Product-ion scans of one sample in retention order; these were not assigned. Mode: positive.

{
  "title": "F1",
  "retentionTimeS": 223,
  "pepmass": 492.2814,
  "peaks": [[100.119, 6], [111.118, 13], [121.068, 8], [150.092, 18], [164.110, 6], [171.125, 6], [190.087, 6], [209.129, 6], [234.047, 6], [241.186, 8], [261.113, 6], [275.159, 18], [276.164, 8], [289.147, 7], [331.699, 6], [334.230, 7], [344.189, 6], [346.238, 6], [360.217, 8], [362.182, 9], [377.196, 16], [382.130, 6], [388.203, 8], [393.207, 12], [404.230, 8], [409.195, 8], [434.236, 7], [456.122, 25], [457.122, 8], [457.239, 6], [460.254, 16], [461.256, 6], [473.297, 7], [474.267, 7], [490.313, 8], [492.284, 100]]
}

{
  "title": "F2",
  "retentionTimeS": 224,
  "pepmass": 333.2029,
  "peaks": [[95.049, 3], [99.082, 2], [103.054, 2], [107.002, 2], [111.046, 2], [117.069, 2], [121.101, 2], [123.084, 2], [131.043, 2], [135.116, 3], [145.103, 2], [147.128, 2], [157.098, 2], [158.135, 2], [159.004, 3], [171.113, 2], [179.102, 2], [186.099, 2], [191.151, 2], [221.117, 2], [223.199, 2], [251.099, 2], [253.199, 2], [255.101, 2], [255.162, 2], [268.141, 2], [279.120, 2], [286.214, 2], [287.201, 2], [295.190, 3], [299.205, 3], [303.078, 2], [317.210, 2], [318.212, 3], [331.187, 2], [333.204, 100]]
}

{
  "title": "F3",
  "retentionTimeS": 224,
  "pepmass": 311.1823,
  "peaks": [[93.069, 15], [109.104, 10], [121.063, 11], [137.020, 42], [137.062, 10], [149.098, 10], [149.127, 12], [155.081, 9], [158.082, 11], [158.112, 12], [179.142, 11], [185.131, 9], [187.100, 11], [190.134, 9], [192.156, 10], [193.076, 11], [198.108, 9], [219.145, 10], [219.183, 9], [221.105, 10], [221.150, 21], [235.168, 23], [237.105, 11], [239.160, 17], [239.179, 10], [249.185, 13], [257.187, 17], [263.161, 16], [270.182, 9], [275.199, 79], [276.170, 10], [276.203, 17], [277.171, 12], [293.213, 24], [309.202, 16], [311.183, 100]]
}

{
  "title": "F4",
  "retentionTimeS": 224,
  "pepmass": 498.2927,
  "peaks": [[117.108, 6], [210.092, 7], [215.080, 6], [239.115, 7], [243.091, 5], [243.147, 7], [245.164, 13], [256.129, 7], [257.160, 6], [279.191, 8], [283.175, 6], [285.153, 12], [296.183, 7], [328.209, 5], [344.194, 8], [351.175, 6], [357.206, 8], [358.214, 6], [359.214, 7], [362.203, 7], [366.221, 5], [381.206, 7], [384.226, 6], [400.225, 7], [411.266, 5], [424.292, 7], [452.251, 5], [452.293, 5], [464.297, 6], [468.280, 14], [470.305, 6], [472.283, 7], [473.286, 7], [474.298, 17], [495.250, 6], [498.293, 100]]
}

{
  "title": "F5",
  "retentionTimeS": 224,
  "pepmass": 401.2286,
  "peaks": [[109.099, 5], [129.064, 5], [143.089, 5], [149.095, 6], [155.106, 9], [168.948, 4], [190.090, 4], [195.064, 4], [205.008, 5], [217.072, 5], [217.125, 6], [221.084, 4], [243.106, 5], [248.137, 4], [259.116, 5], [265.125, 5], [267.168, 5], [271.138, 4], [281.109, 5], [281.195, 5], [295.199, 6], [305.192, 5], [305.244, 5], [333.206, 5], [344.204, 5], [349.143, 5], [350.245, 5], [355.148, 4], [374.651, 5], [376.170, 5], [383.215, 7], [389.691, 6], [398.227, 6], [399.161, 4], [399.214, 14], [401.229, 100]]
}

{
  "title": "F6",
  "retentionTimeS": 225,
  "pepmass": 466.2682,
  "peaks": [[151.109, 12], [201.101, 17], [203.115, 10], [205.132, 13], [211.122, 16], [217.119, 11], [237.140, 12], [239.146, 10], [247.142, 10], [251.160, 22], [252.155, 11], [270.159, 19], [271.181, 10], [297.127, 10], [312.205, 12], [314.155, 10], [325.219, 11], [327.227, 15], [333.168, 10], [334.172, 10], [341.258, 51], [354.214, 25], [357.203, 13], [368.236, 16], [379.236, 17], [383.267, 11], [424.296, 21], [425.278, 13], [436.296, 13], [438.275, 74], [439.275, 27], [440.289, 17], [442.305, 100], [452.285, 11], [463.264, 10], [466.262, 15]]
}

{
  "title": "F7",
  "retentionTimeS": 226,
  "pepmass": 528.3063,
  "peaks": [[147.078, 9], [155.126, 10], [163.107, 9], [173.078, 9], [200.083, 9], [225.118, 8], [238.114, 9], [239.121, 12], [243.123, 22], [245.121, 9], [265.138, 13], [269.154, 13], [271.146, 21], [272.147, 15], [279.167, 8], [285.158, 16], [311.182, 40], [312.192, 11], [317.156, 11], [326.234, 11], [330.178, 9], [355.198, 9], [375.661, 9], [382.160, 10], [384.222, 11], [385.239, 23], [441.270, 10], [442.266, 12], [464.258, 9], [468.290, 11], [493.248, 12], [500.310, 100], [501.312, 28], [502.320, 14], [525.285, 14], [528.310, 37]]
}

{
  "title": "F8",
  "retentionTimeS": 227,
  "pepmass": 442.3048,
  "peaks": [[147.114, 42], [150.989, 41], [156.099, 41], [173.081, 41], [174.085, 44], [187.149, 43], [206.170, 45], [209.147, 56], [210.158, 44], [219.162, 52], [223.135, 42], [227.173, 41], [231.182, 44], [251.150, 53], [254.164, 47], [264.148, 42], [271.126, 56], [282.763, 47], [295.123, 66], [314.126, 52], [321.156, 45], [326.108, 44], [336.260, 42], [339.204, 42], [356.196, 41], [367.051, 48], [367.180, 47], [376.272, 100], [379.245, 47], [380.246, 44], [394.282, 66], [398.236, 43], [405.263, 73], [423.282, 62], [440.259, 53], [440.282, 41]]
}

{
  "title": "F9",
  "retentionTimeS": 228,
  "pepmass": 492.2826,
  "peaks": [[200.176, 1], [237.138, 2], [253.103, 2], [273.144, 2], [275.161, 3], [276.160, 2], [292.140, 1], [296.195, 2], [309.121, 1], [337.192, 2], [338.171, 1], [361.183, 2], [362.186, 2], [363.201, 2], [371.136, 2], [376.198, 5], [377.207, 3], [382.718, 1], [391.201, 1], [392.201, 2], [393.205, 4], [402.226, 2], [417.237, 2], [420.222, 1], [432.224, 2], [449.230, 2], [456.121, 14], [457.126, 3], [458.119, 5], [460.258, 12], [461.265, 4], [474.270, 8], [475.269, 3], [489.303, 2], [490.273, 3], [492.282, 100]]
}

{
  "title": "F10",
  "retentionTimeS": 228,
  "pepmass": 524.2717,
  "peaks": [[114.091, 18], [124.964, 12], [133.108, 12], [137.101, 14], [203.007, 10], [239.162, 27], [251.161, 100], [251.207, 12], [252.167, 12], [280.149, 12], [283.108, 20], [295.133, 18], [295.188, 16], [310.174, 13], [311.183, 22], [313.137, 11], [326.221, 11], [351.204, 11], [354.145, 10], [365.223, 11], [375.025, 11], [376.730, 11], [383.661, 11], [385.238, 17], [391.225, 22], [394.170, 16], [414.742, 10], [468.278, 11], [492.243, 33], [493.249, 22], [500.310, 44], [506.251, 15], [521.299, 11], [521.343, 16], [522.254, 14], [524.275, 79]]
}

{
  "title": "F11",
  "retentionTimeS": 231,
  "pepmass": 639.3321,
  "peaks": [[137.061, 10], [183.059, 8], [190.148, 8], [197.080, 7], [213.073, 27], [214.133, 8], [221.070, 7], [243.091, 8], [256.145, 9], [267.137, 9], [269.072, 7], [287.097, 7], [297.128, 7], [365.209, 8], [365.289, 7], [367.245, 14], [370.207, 9], [395.204, 21], [396.205, 13], [408.214, 11], [414.212, 7], [427.247, 7], [436.146, 8], [437.148, 7], [454.778, 10], [489.270, 7], [492.294, 8], [495.288, 8], [523.281, 7], [529.271, 9], [530.219, 7], [577.328, 31], [578.346, 13], [592.299, 7], [635.643, 7], [639.335, 100]]
}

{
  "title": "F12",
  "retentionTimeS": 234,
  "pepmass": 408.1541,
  "peaks": [[119.089, 10], [123.042, 10], [147.119, 13], [152.989, 10], [155.992, 9], [171.117, 9], [192.154, 10], [194.087, 9], [197.188, 10], [200.040, 9], [206.061, 11], [207.105, 9], [209.147, 10], [219.138, 16], [223.098, 11], [225.139, 11], [226.950, 10], [236.093, 10], [239.184, 10], [240.093, 9], [271.082, 12], [287.147, 10], [308.228, 10], [327.183, 10], [331.188, 26], [332.193, 15], [335.213, 9], [341.245, 10], [343.215, 10], [349.177, 11], [350.196, 21], [370.697, 10], [372.176, 16], [405.264, 17], [406.265, 19], [408.153, 100]]
}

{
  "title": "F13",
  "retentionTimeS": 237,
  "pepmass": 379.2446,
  "peaks": [[97.064, 6], [109.102, 7], [135.078, 6], [143.072, 8], [143.091, 8], [145.101, 6], [147.119, 11], [151.077, 6], [163.144, 6], [175.082, 9], [181.127, 7], [182.133, 6], [189.087, 6], [195.096, 9], [201.126, 7], [203.114, 7], [227.073, 7], [229.146, 6], [232.913, 8], [241.140, 6], [263.159, 10], [276.166, 7], [281.138, 6], [289.175, 6], [291.199, 6], [292.130, 7], [293.158, 6], [315.196, 11], [317.218, 6], [331.109, 6], [331.196, 6], [336.133, 7], [361.236, 6], [364.265, 6], [377.226, 55], [379.245, 100]]
}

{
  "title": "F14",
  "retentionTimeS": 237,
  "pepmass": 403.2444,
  "peaks": [[109.098, 6], [128.120, 6], [128.964, 6], [130.074, 6], [133.099, 6], [156.097, 6], [159.080, 7], [176.116, 6], [179.070, 10], [198.134, 6], [208.118, 6], [229.122, 7], [230.073, 7], [235.151, 6], [237.188, 6], [246.124, 7], [252.031, 7], [255.124, 6], [265.080, 7], [267.178, 9], [275.207, 10], [282.170, 6], [285.221, 6], [289.100, 6], [289.198, 7], [293.104, 6], [299.162, 6], [307.135, 10], [321.150, 6], [327.083, 6], [327.195, 6], [338.150, 6], [379.222, 6], [384.711, 6], [401.230, 38], [403.243, 100]]
}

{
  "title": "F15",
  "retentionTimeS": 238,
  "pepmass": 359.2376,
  "peaks": [[127.990, 2], [133.065, 3], [134.116, 2], [137.059, 3], [141.094, 2], [142.076, 4], [147.119, 3], [153.056, 2], [161.097, 2], [161.128, 2], [168.095, 2], [186.135, 2], [193.123, 2], [194.073, 2], [197.135, 2], [209.997, 2], [212.053, 2], [215.108, 2], [220.103, 2], [222.142, 3], [231.134, 2], [243.138, 3], [252.198, 2], [254.190, 2], [257.156, 2], [268.093, 2], [279.154, 2], [288.228, 2], [299.157, 2], [303.231, 3], [309.890, 2], [334.187, 2], [343.220, 3], [357.103, 2], [357.201, 30], [359.240, 100]]
}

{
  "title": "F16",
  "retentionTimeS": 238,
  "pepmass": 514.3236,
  "peaks": [[217.133, 8], [222.114, 8], [223.122, 21], [237.139, 8], [241.132, 22], [242.136, 8], [251.157, 12], [254.182, 10], [265.136, 13], [265.172, 13], [266.175, 8], [268.147, 23], [279.150, 7], [282.159, 8], [300.171, 11], [307.178, 9], [310.189, 8], [312.209, 8], [322.195, 8], [324.207, 22], [325.212, 26], [336.203, 8], [352.201, 8], [353.210, 10], [366.218, 10], [392.230, 9], [398.243, 13], [422.286, 11], [434.279, 25], [440.289, 65], [441.295, 21], [450.275, 8], [468.285, 100], [469.289, 43], [470.295, 13], [514.318, 15]]
}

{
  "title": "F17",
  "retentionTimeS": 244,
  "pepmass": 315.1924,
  "peaks": [[97.105, 7], [101.011, 6], [116.966, 6], [119.085, 6], [133.067, 6], [134.935, 6], [137.061, 7], [167.191, 6], [195.135, 12], [210.083, 6], [210.121, 7], [211.155, 6], [220.089, 6], [222.119, 7], [225.226, 8], [236.977, 6], [239.158, 19], [247.095, 6], [252.088, 6], [255.178, 6], [256.180, 6], [265.064, 8], [267.184, 8], [274.134, 6], [276.791, 7], [277.046, 7], [279.227, 7], [280.236, 7], [281.163, 6], [292.082, 6], [297.183, 19], [299.190, 11], [313.138, 10], [313.177, 9], [313.210, 18], [315.193, 100]]
}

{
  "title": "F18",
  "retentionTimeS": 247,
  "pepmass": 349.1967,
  "peaks": [[109.100, 5], [135.118, 5], [141.124, 5], [148.129, 5], [153.023, 6], [157.073, 6], [157.100, 5], [158.122, 5], [160.020, 5], [189.024, 5], [199.144, 5], [201.083, 5], [213.984, 6], [221.108, 5], [231.173, 5], [233.013, 5], [239.161, 5], [243.063, 5], [249.179, 5], [269.228, 7], [277.109, 8], [277.178, 5], [282.051, 6], [286.224, 5], [293.175, 6], [303.229, 6], [308.696, 7], [309.127, 5], [311.170, 6], [317.192, 5], [332.149, 5], [334.183, 6], [347.157, 10], [347.241, 11], [347.251, 10], [349.196, 100]]
}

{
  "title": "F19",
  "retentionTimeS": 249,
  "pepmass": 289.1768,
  "peaks": [[91.054, 3], [95.090, 2], [107.066, 2], [110.971, 2], [117.070, 3], [128.068, 3], [133.115, 2], [135.079, 2], [146.121, 2], [147.078, 4], [151.045, 2], [153.088, 2], [161.066, 3], [163.121, 3], [179.106, 3], [189.073, 2], [197.994, 2], [200.105, 2], [201.157, 2], [215.101, 3], [219.126, 2], [223.124, 2], [223.150, 4], [230.967, 3], [248.119, 3], [253.084, 3], [256.098, 2], [256.177, 2], [271.253, 2], [273.185, 9], [273.213, 5], [274.129, 3], [275.158, 2], [279.097, 2], [287.161, 2], [289.177, 100]]
}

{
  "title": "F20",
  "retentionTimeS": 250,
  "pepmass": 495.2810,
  "peaks": [[123.082, 11], [177.023, 10], [223.128, 11], [225.130, 14], [241.118, 10], [249.076, 11], [260.158, 12], [265.148, 11], [267.217, 11], [282.148, 10], [292.208, 14], [305.144, 10], [308.141, 12], [322.181, 11], [329.008, 11], [329.185, 51], [332.185, 10], [339.190, 13], [354.178, 10], [383.197, 10], [385.206, 11], [407.190, 13], [417.097, 12], [417.191, 10], [418.126, 11], [420.658, 11], [421.225, 14], [437.260, 10], [450.206, 13], [462.780, 11], [466.269, 12], [468.289, 15], [475.227, 12], [492.251, 13], [493.284, 14], [495.281, 100]]
}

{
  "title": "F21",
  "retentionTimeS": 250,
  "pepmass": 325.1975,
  "peaks": [[109.100, 9], [111.040, 7], [121.100, 13], [125.017, 7], [125.093, 8], [133.124, 9], [134.107, 10], [135.079, 8], [137.060, 27], [139.116, 11], [149.134, 11], [151.148, 8], [155.094, 7], [177.126, 7], [187.086, 7], [199.110, 7], [211.100, 7], [225.113, 7], [239.147, 9], [241.166, 8], [249.145, 8], [249.183, 12], [259.199, 7], [260.920, 8], [265.184, 9], [277.179, 100], [278.181, 12], [286.275, 7], [287.164, 7], [291.196, 19], [292.205, 14], [295.203, 9], [305.251, 7], [309.155, 7], [323.168, 8], [325.200, 18]]
}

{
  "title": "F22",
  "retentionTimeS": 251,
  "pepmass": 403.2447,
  "peaks": [[67.932, 3], [77.922, 4], [127.149, 3], [138.063, 3], [153.120, 3], [155.111, 3], [178.067, 3], [181.070, 3], [188.051, 3], [189.093, 3], [216.118, 4], [226.066, 3], [233.019, 3], [237.093, 3], [239.055, 3], [266.043, 3], [290.235, 3], [299.124, 3], [321.189, 3], [340.173, 3], [342.095, 3], [345.142, 3], [346.234, 3], [347.116, 4], [357.114, 3], [360.148, 3], [363.124, 4], [368.165, 3], [369.175, 3], [382.274, 3], [383.252, 3], [384.172, 3], [389.272, 3], [401.200, 5], [401.229, 11], [403.244, 100]]
}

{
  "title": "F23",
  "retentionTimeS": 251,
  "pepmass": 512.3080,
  "peaks": [[122.057, 3], [161.059, 3], [164.094, 3], [165.133, 3], [175.085, 3], [187.108, 3], [197.166, 3], [228.116, 3], [237.137, 5], [239.115, 4], [241.129, 4], [254.181, 3], [268.151, 3], [283.158, 3], [291.172, 4], [305.164, 3], [310.188, 3], [311.146, 3], [312.210, 3], [344.194, 4], [344.256, 3], [345.202, 3], [350.223, 3], [352.211, 5], [355.238, 4], [376.225, 6], [440.120, 3], [440.287, 19], [450.268, 3], [468.281, 13], [481.714, 4], [484.312, 3], [488.306, 4], [495.222, 3], [510.280, 3], [512.309, 100]]
}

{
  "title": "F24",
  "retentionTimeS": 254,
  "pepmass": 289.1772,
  "peaks": [[105.072, 3], [107.052, 2], [109.104, 3], [131.086, 2], [132.095, 3], [134.125, 2], [141.070, 3], [145.101, 4], [151.153, 2], [154.064, 3], [160.131, 2], [162.073, 3], [162.106, 3], [167.106, 3], [173.135, 3], [175.145, 5], [185.129, 2], [199.113, 2], [212.061, 3], [216.114, 2], [222.107, 2], [227.214, 2], [230.142, 2], [232.797, 3], [235.080, 3], [241.115, 2], [243.134, 2], [247.096, 2], [247.129, 2], [249.157, 3], [256.113, 2], [264.125, 2], [269.185, 2], [273.183, 5], [274.188, 4], [289.178, 100]]
}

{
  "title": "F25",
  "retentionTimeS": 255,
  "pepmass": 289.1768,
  "peaks": [[95.090, 2], [104.990, 2], [122.110, 2], [128.116, 2], [136.084, 2], [136.975, 2], [137.096, 2], [142.128, 2], [144.105, 2], [149.131, 3], [158.117, 3], [158.964, 2], [159.121, 3], [161.140, 3], [185.137, 2], [187.146, 3], [205.159, 3], [209.109, 3], [219.133, 2], [220.934, 2], [223.103, 3], [227.175, 2], [231.167, 3], [237.163, 3], [240.874, 2], [270.144, 3], [273.180, 2], [273.218, 4], [274.185, 2], [275.201, 2], [277.106, 2], [278.157, 3], [287.151, 3], [287.247, 4], [287.346, 3], [289.178, 100]]
}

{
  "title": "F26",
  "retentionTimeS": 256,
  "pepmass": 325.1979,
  "peaks": [[93.071, 2], [107.048, 2], [111.116, 4], [127.038, 5], [133.098, 4], [147.116, 2], [149.097, 2], [151.112, 3], [165.028, 2], [167.086, 3], [169.125, 4], [169.196, 2], [183.033, 2], [187.005, 2], [187.143, 2], [197.117, 3], [199.168, 3], [215.137, 5], [225.094, 2], [231.171, 2], [247.145, 2], [249.113, 2], [255.171, 2], [263.197, 5], [277.220, 2], [285.283, 2], [287.178, 2], [291.194, 5], [293.205, 4], [294.282, 3], [305.145, 4], [309.127, 2], [309.204, 2], [323.149, 2], [323.189, 3], [325.200, 100]]
}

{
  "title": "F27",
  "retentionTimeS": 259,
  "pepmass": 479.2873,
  "peaks": [[123.091, 4], [168.139, 4], [177.028, 4], [178.115, 4], [179.086, 4], [208.069, 4], [213.036, 4], [227.082, 6], [237.102, 4], [237.130, 4], [267.125, 4], [295.138, 4], [307.121, 4], [321.153, 5], [336.213, 4], [338.142, 4], [339.192, 5], [342.190, 5], [343.199, 6], [344.212, 6], [350.044, 4], [355.975, 4], [364.147, 4], [373.450, 4], [376.931, 5], [393.247, 4], [433.282, 4], [434.696, 4], [439.131, 4], [444.171, 4], [457.209, 4], [458.274, 5], [476.289, 7], [477.266, 24], [477.717, 5], [479.286, 100]]
}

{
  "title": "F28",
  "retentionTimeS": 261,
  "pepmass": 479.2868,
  "peaks": [[107.087, 2], [125.097, 2], [135.083, 2], [147.116, 2], [163.109, 2], [173.080, 2], [175.082, 2], [211.149, 2], [222.059, 2], [235.096, 2], [242.015, 2], [274.043, 2], [287.117, 2], [288.187, 2], [304.070, 2], [309.099, 2], [319.155, 2], [327.191, 2], [343.197, 9], [349.211, 2], [375.202, 2], [389.197, 2], [400.193, 2], [402.170, 2], [404.116, 2], [420.262, 2], [423.712, 2], [425.660, 2], [436.757, 2], [438.743, 2], [453.434, 2], [458.219, 2], [464.254, 2], [476.291, 5], [477.271, 50], [479.287, 100]]
}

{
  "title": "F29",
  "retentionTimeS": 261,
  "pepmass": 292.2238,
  "peaks": [[82.872, 5], [105.068, 5], [109.100, 5], [119.086, 5], [120.093, 5], [121.064, 10], [125.099, 5], [126.000, 5], [126.092, 5], [131.084, 5], [134.070, 8], [142.124, 12], [147.119, 5], [149.097, 5], [155.061, 5], [160.132, 15], [161.132, 5], [163.081, 6], [163.114, 4], [165.161, 4], [167.008, 6], [167.113, 6], [170.119, 5], [175.113, 5], [199.062, 5], [203.143, 5], [207.134, 5], [220.091, 6], [267.135, 6], [275.204, 6], [277.168, 4], [277.221, 8], [289.176, 4], [290.118, 5], [290.179, 21], [292.225, 100]]
}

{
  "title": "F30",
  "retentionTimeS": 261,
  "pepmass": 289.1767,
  "peaks": [[91.050, 9], [92.048, 8], [107.054, 12], [109.101, 12], [111.046, 10], [115.078, 9], [121.104, 9], [129.067, 15], [133.060, 8], [135.000, 8], [136.115, 7], [140.102, 8], [142.121, 8], [146.103, 9], [151.114, 11], [157.105, 8], [160.121, 8], [185.129, 8], [195.059, 8], [203.067, 9], [209.112, 9], [211.097, 11], [222.139, 7], [227.189, 7], [230.961, 7], [246.197, 8], [269.238, 8], [270.221, 7], [273.187, 9], [273.218, 25], [274.211, 7], [287.080, 8], [287.215, 8], [287.241, 7], [287.325, 12], [289.178, 100]]
}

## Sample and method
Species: Cyanobacteria
Instrument: maXis
Preparation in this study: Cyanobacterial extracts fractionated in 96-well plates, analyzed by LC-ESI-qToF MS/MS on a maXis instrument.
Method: LC-ESI-qToF MS/MS, maXis
Data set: Cyanobacteria
Accession: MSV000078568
